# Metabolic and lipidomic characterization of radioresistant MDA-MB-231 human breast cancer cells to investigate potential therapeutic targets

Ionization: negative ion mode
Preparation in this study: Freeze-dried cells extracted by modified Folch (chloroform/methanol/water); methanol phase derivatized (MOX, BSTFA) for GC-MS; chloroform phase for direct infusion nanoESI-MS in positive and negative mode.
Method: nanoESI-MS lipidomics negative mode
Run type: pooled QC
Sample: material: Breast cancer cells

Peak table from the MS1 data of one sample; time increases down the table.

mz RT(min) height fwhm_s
1057.5 0.96 2.2e3 4
1059.3 0.96 2.2e3 8
578.1 0.96 5.9e3 5
790.4 0.96 4.8e3 3
718.6 0.96 4.3e3 4
556.7 0.96 3.8e3 3
1042.5 0.96 2.9e3 11
721.5 0.96 2.8e3 4
569.2 0.96 2.8e3 5
749.6 0.96 2.7e3 6
816.4 0.96 2.4e3 8
745.6 0.96 2.2e3 5
789.4 0.96 5.7e3 4
538.2 0.96 4.8e3 14
588.0 0.96 4.4e3 6
511.0 0.96 4.3e3 4
580.5 0.96 3.7e3 2
589.2 0.96 3.1e3 2
598.1 0.96 2.6e3 7
641.1 0.96 2.3e3 4
620.0 0.96 2.2e3 11
582.1 0.97 4.4e3 8
1067.1 0.97 3.2e3 10
591.4 0.97 3.2e3 9
600.5 0.97 2.5e3 4
484.3 0.97 2.3e3 5
766.4 0.97 2.2e3 5
758.1 0.97 4.1e3 7
575.7 0.97 3.4e3 7
600.1 0.97 2.9e3 5
623.1 0.97 2.7e3 5
639.4 0.97 2.2e3 7
590.1 0.97 4.2e3 3
805.5 0.97 3.7e3 11
791.4 0.97 2.9e3 6
820.5 0.97 2.8e3 3
649.0 0.97 2.6e3 2
1064.9 0.97 2.5e3 1
1042.7 0.97 2.3e3 3
1058.4 0.97 2.2e3 1
865.6 0.97 2.2e3 6
558.8 0.97 5.9e3 10
612.1 0.97 4.8e3 24
592.1 0.97 4.6e3 4
576.1 0.97 3.8e3 8
558.1 0.97 3.5e3 5
783.6 0.97 3.3e3 5
630.7 0.97 3.1e3 16
805.7 0.97 2.8e3 2
618.4 0.97 2.5e3 2
1069.6 0.97 2.4e3 3
1036.7 0.97 2.3e3 4
599.0 0.97 2.3e3 2
759.5 0.97 5.3e3 4
534.1 0.97 3.5e3 7
832.2 0.97 3.4e3 4
774.7 0.97 3.2e3 1
577.5 0.97 2.9e3 3
509.4 0.98 4.0e3 2
1065.7 0.98 3.2e3 10
632.8 0.98 3.1e3 2
592.8 0.98 2.9e3 4
761.5 0.98 5.3e3 2
863.7 0.98 5.0e3 4
550.0 0.98 4.3e3 5
1038.1 0.98 3.0e3 16
549.1 0.98 3.0e3 5
569.1 0.98 2.8e3 7
883.6 0.98 2.8e3 5
816.5 0.98 2.3e3 7
639.1 0.98 2.2e3 8
596.2 0.98 5.9e3 6
552.2 0.98 3.4e3 10
719.6 0.98 3.3e3 8
748.2 0.98 2.7e3 1
1012.5 0.98 2.4e3 4
620.3 0.98 2.3e3 7
579.7 0.98 2.2e3 3
748.6 0.98 4.8e3 9
776.5 0.98 3.1e3 5
834.6 0.98 3.1e3 2
804.4 0.98 2.7e3 6
811.3 0.98 2.6e3 8
590.5 0.98 2.6e3 1
623.1 0.98 2.4e3 5
785.1 0.99 5.3e3 5
759.2 0.99 4.6e3 3
844.3 0.99 3.7e3 1
614.1 0.99 3.7e3 13
1065.8 0.99 3.2e3 22
593.1 0.99 3.1e3 11
1065.5 0.99 2.9e3 9
610.9 0.99 5.6e3 8
761.2 0.99 5.0e3 9
509.1 0.99 4.7e3 3
758.1 0.99 4.4e3 1
750.5 0.99 3.4e3 7
1039.4 0.99 2.6e3 9
837.6 0.99 2.4e3 3
601.3 0.99 2.2e3 3
638.0 0.99 2.2e3 6
611.9 0.99 3.9e3 1
579.1 0.99 3.5e3 8
1041.8 0.99 2.8e3 11
831.6 0.99 2.8e3 10
1012.5 0.99 2.6e3 2
862.6 0.99 2.5e3 6
1063.0 0.99 2.4e3 5
1060.5 0.99 2.4e3 3
838.4 0.99 2.2e3 5
807.4 0.99 5.6e3 5
568.1 0.99 5.2e3 8
534.3 0.99 4.6e3 4
806.5 0.99 3.6e3 6
775.6 0.99 3.1e3 6
1038.3 0.99 2.2e3 1
582.4 1.00 5.9e3 12
576.2 1.00 3.8e3 6
833.5 1.00 2.9e3 7
635.4 1.00 2.4e3 2
539.0 1.00 5.7e3 13
619.2 1.00 2.2e3 5
791.3 1.00 2.2e3 4
784.1 1.00 4.0e3 7
616.9 1.00 3.2e3 4
1040.6 1.00 3.1e3 9
550.8 1.00 2.5e3 5
608.4 1.00 5.9e3 8
595.1 1.00 5.5e3 6
607.0 1.00 4.6e3 16
863.6 1.00 4.3e3 2
567.1 1.00 4.2e3 6
632.9 1.00 3.7e3 4
722.5 1.00 3.5e3 4
613.7 1.00 3.4e3 4
615.2 1.00 3.2e3 8
750.6 1.00 3.1e3 7
626.2 1.00 2.7e3 11
804.5 1.00 2.4e3 1
635.2 1.00 2.2e3 3
1061.7 1.00 2.2e3 3
1089.1 1.00 2.2e3 3
757.8 1.00 4.3e3 4
766.5 1.00 2.5e3 13
1039.9 1.00 2.5e3 3
612.1 1.01 5.4e3 8
748.7 1.01 4.6e3 1
863.9 1.01 3.9e3 2
834.4 1.01 3.5e3 7
762.3 1.01 2.3e3 1
630.0 1.01 2.3e3 5
818.6 1.01 4.2e3 1
598.5 1.01 3.3e3 2
556.3 1.01 2.6e3 5
1063.7 1.01 2.6e3 5
623.6 1.01 2.6e3 19
884.4 1.01 2.4e3 4
718.6 1.01 5.1e3 5
617.1 1.01 4.3e3 10
836.0 1.01 2.4e3 2
761.0 1.01 5.4e3 10
511.3 1.01 4.3e3 1
533.0 1.01 3.0e3 7
749.6 1.01 2.9e3 1
1085.5 1.01 2.2e3 11
861.5 1.02 4.0e3 8
631.8 1.02 3.0e3 6
864.4 1.02 2.4e3 2
539.2 1.02 5.4e3 1
608.1 1.02 4.8e3 3
550.3 1.02 3.5e3 10
550.0 1.02 3.6e3 5
757.4 1.02 3.1e3 2
1040.8 1.02 2.7e3 7
576.9 1.02 2.5e3 2
1062.5 1.02 2.4e3 6
835.7 1.02 4.6e3 10
511.1 1.02 3.9e3 5
510.7 1.02 3.8e3 3
809.5 1.02 3.8e3 15
774.5 1.02 3.5e3 3
510.1 1.02 3.4e3 9
632.1 1.02 3.2e3 4
598.0 1.02 2.9e3 16
577.1 1.02 2.5e3 7
722.6 1.02 2.4e3 2
617.6 1.02 2.3e3 2
840.5 1.02 2.2e3 4
578.0 1.02 5.9e3 6
588.9 1.02 3.9e3 3
1060.1 1.02 3.1e3 2
589.7 1.02 3.1e3 4
764.5 1.02 2.5e3 3
792.4 1.02 2.5e3 13
616.0 1.03 5.7e3 6
761.6 1.03 4.5e3 3
639.9 1.03 3.9e3 3
718.7 1.03 3.7e3 1
762.3 1.03 3.1e3 8
773.6 1.03 2.5e3 7
